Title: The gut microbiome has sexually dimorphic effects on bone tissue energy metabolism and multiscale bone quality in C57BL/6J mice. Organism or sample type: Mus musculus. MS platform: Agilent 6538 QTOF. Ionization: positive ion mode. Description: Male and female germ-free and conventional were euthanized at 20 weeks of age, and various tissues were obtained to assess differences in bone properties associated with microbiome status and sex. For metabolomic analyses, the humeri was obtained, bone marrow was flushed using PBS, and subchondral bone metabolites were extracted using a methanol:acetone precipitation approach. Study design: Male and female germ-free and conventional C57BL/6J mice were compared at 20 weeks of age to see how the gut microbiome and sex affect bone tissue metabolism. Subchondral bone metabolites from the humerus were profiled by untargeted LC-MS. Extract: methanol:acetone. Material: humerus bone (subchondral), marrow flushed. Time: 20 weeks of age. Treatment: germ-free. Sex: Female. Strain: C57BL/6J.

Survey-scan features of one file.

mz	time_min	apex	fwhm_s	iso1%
652.406	4.13	6.8e3	8	-
253.939	4.13	3.6e3	7	-
269.917	4.16	3.1e3	11	-
111.088	4.18	4.2e3	60	-
713.326	4.20	5.4e3	7	-
104.958	4.22	4.0e3	14	-
174.934	4.25	5.2e3	26	-
394.869	4.25	5.1e3	10	-
378.897	4.25	3.5e3	8	-
462.855	4.27	6.3e3	8	-
124.920	4.27	4.7e3	8	-
478.830	4.27	4.1e3	8	-
151.126	4.27	3.8e3	10	-
190.908	4.29	4.9e3	10	-
116.102	4.34	5.3e3	23	-
339.028	4.36	4.7e3	5	-
262.163	4.38	6.9e3	5	-
323.033	4.38	5.0e3	14	-
257.990	4.43	6.0e3	5	-
176.159	4.43	5.4e3	5	-
120.143	4.45	6.6e3	18	-
178.020	4.45	5.4e3	7	-
442.295	4.52	3.8e3	5	-
133.076	4.56	6.7e3	7	-
217.097	4.59	6.5e3	31	-
676.393	4.59	6.3e3	8	75
788.505	4.63	6.4e3	7	-
392.688	4.63	6.0e3	5	-
768.487	4.63	4.8e3	15	-
121.063	4.66	6.7e3	18	-
682.394	4.66	6.4e3	8	66
229.149	4.66	6.0e3	26	-
105.043	4.68	6.5e3	19	-
441.323	4.68	4.0e3	5	-
174.143	4.70	6.4e3	18	-
133.028	4.70	5.3e3	16	-
114.891	4.70	4.2e3	49	-
192.155	4.72	6.6e3	41	-
214.222	4.72	4.0e3	5	-
796.513	4.75	6.5e3	7	-
217.103	4.77	6.3e3	16	-
706.395	4.77	4.7e3	5	-
173.199	4.79	6.6e3	7	-
810.492	4.79	6.0e3	7	-
502.284	4.79	4.2e3	5	-
141.134	4.79	3.9e3	10	-
808.473	4.81	6.0e3	7	-
778.565	4.81	5.9e3	14	-
700.519	4.86	6.9e3	8	-
271.960	4.86	6.4e3	26	-
696.420	4.86	5.3e3	7	-
360.998	4.86	4.4e3	10	-
287.932	4.86	4.3e3	16	-
784.476	4.88	6.6e3	11	-
124.318	4.88	4.2e3	15	-
702.536	4.90	6.9e3	12	-
148.055	4.90	4.7e3	18	-
198.125	4.93	2.7e3	29	-
123.154	4.95	4.0e3	75	-
124.470	4.95	3.1e3	12	-
355.043	4.97	4.9e3	12	-
130.084	4.97	4.6e3	22	-
122.068	5.00	4.7e3	15	-
124.396	5.00	3.9e3	14	-
124.439	5.00	2.9e3	19	-
124.229	5.02	6.1e3	84	-
141.134	5.04	3.1e3	25	-
107.070	5.06	2.1e3	5	-
266.068	5.09	2.9e3	16	-
856.534	5.11	4.1e3	7	-
828.502	5.11	3.7e3	7	-
165.985	5.13	4.8e3	19	-
254.821	5.13	2.3e3	8	-
176.002	5.20	6.9e3	8	-
371.320	5.20	3.4e3	7	-
858.513	5.22	6.9e3	15	59
554.282	5.22	3.6e3	8	-
114.088	5.22	3.5e3	34	-
240.230	5.22	3.4e3	8	-
808.503	5.25	4.2e3	20	65
856.501	5.25	2.9e3	15	-
834.519	5.27	5.9e3	15	44
530.279	5.27	5.4e3	10	-
365.273	5.27	4.3e3	8	-
771.507	5.27	3.1e3	23	-
577.512	5.27	2.8e3	16	-
793.542	5.27	2.7e3	5	-
287.902	5.27	2.7e3	7	-
158.092	5.27	2.2e3	16	-
199.985	5.31	3.9e3	45	-
838.542	5.34	6.9e3	20	38
124.563	5.34	1.6e3	5	-
788.534	5.36	5.9e3	22	61
880.498	5.36	3.4e3	18	-
893.462	5.36	3.4e3	8	-
900.562	5.36	2.6e3	7	-
256.818	5.38	4.0e3	54	-
146.115	5.38	3.4e3	12	-
254.821	5.38	3.1e3	15	-
810.512	5.38	3.1e3	20	-
840.564	5.38	2.9e3	25	-
790.547	5.40	3.7e3	27	-
180.095	5.40	3.7e3	11	-
207.010	5.43	5.8e3	22	-
124.315	5.43	3.4e3	15	-
100.074	5.43	2.9e3	12	-
124.458	5.43	2.2e3	10	-
132.099	5.50	6.9e3	15	-
120.086	5.50	5.4e3	19	-
166.079	5.50	4.9e3	11	-
112.895	5.50	3.4e3	8	-
260.948	5.52	2.3e3	8	-
122.903	5.54	4.8e3	38	-
467.325	5.54	3.8e3	7	-
488.306	5.54	2.8e3	5	-
464.308	5.56	6.9e3	11	-
128.960	5.56	1.9e3	10	-
460.270	5.61	5.5e3	10	-
480.239	5.61	5.2e3	7	-
361.269	5.61	3.4e3	7	-
530.319	5.61	3.2e3	10	-
570.247	5.61	3.2e3	10	-
112.050	5.61	3.2e3	22	-
483.790	5.61	3.0e3	5	-
385.267	5.61	2.9e3	11	-
124.384	5.61	2.7e3	10	-
118.354	5.61	2.3e3	7	-
482.253	5.63	2.3e3	5	-
124.470	5.63	2.0e3	10	-
524.265	5.65	5.8e3	12	-
124.295	5.68	3.8e3	11	-
124.400	5.68	2.6e3	20	-
124.183	5.70	6.6e3	10	-
124.540	5.70	1.9e3	12	-
476.269	5.74	5.2e3	11	-
651.526	5.74	3.5e3	14	-
989.475	5.77	2.0e3	11	-
107.965	5.79	5.5e3	50	-
933.531	5.79	5.2e3	18	62
124.353	5.79	3.5e3	14	-
881.503	5.79	3.3e3	10	-
925.511	5.79	2.4e3	11	-
124.307	5.81	3.9e3	10	-
124.373	5.81	3.3e3	14	-
907.519	5.81	2.6e3	15	-
502.253	5.84	5.8e3	5	-
491.786	5.84	5.3e3	8	-
495.262	5.84	5.1e3	8	-
124.260	5.84	4.8e3	14	-
965.539	5.84	3.9e3	5	-
254.821	5.84	3.1e3	18	-
104.954	5.84	2.8e3	11	-
174.143	5.84	2.6e3	16	-
460.262	5.84	2.6e3	11	-
885.540	5.84	2.4e3	14	-
124.501	5.84	2.3e3	14	-
124.901	5.84	2.0e3	14	-
449.146	5.86	6.6e3	15	-
943.472	5.86	3.4e3	14	-
141.933	5.86	3.0e3	60	-
247.070	5.86	2.9e3	5	-
115.960	5.86	2.9e3	15	-
945.473	5.86	2.1e3	10	-
124.528	5.86	1.9e3	8	-
310.016	5.88	6.4e3	25	-
471.122	5.88	6.2e3	14	-
900.542	5.88	4.3e3	5	-
493.105	5.88	3.3e3	11	-
206.020	5.88	3.0e3	11	-
473.140	5.90	2.4e3	7	-
440.308	5.93	3.3e3	5	-
139.117	5.95	4.6e3	22	-
913.513	6.02	5.9e3	7	92
890.524	6.02	5.0e3	7	-
778.526	6.06	6.5e3	7	-
862.498	6.06	5.7e3	10	-
113.935	6.06	4.8e3	31	-
867.531	6.11	6.3e3	5	-
788.534	6.13	6.7e3	10	-
838.502	6.13	6.6e3	7	-
408.749	6.13	6.5e3	7	-
395.215	6.18	6.3e3	8	-
836.530	6.18	3.7e3	11	-
692.552	6.22	5.6e3	5	-
212.140	6.27	5.6e3	57	-
220.064	6.27	4.9e3	20	-
535.811	6.29	6.5e3	8	-
122.903	6.29	5.6e3	44	-
546.279	6.29	4.3e3	7	-
148.110	6.29	4.3e3	84	-
121.086	6.29	3.2e3	22	-
167.152	6.31	3.9e3	44	-
137.917	6.31	3.1e3	16	-
147.087	6.34	6.9e3	293	-
217.103	6.34	6.2e3	26	-
113.939	6.34	6.0e3	12	-
120.097	6.34	2.1e3	14	-
162.123	6.36	3.6e3	97	-
191.038	6.36	3.0e3	8	-
875.552	6.36	2.4e3	5	-
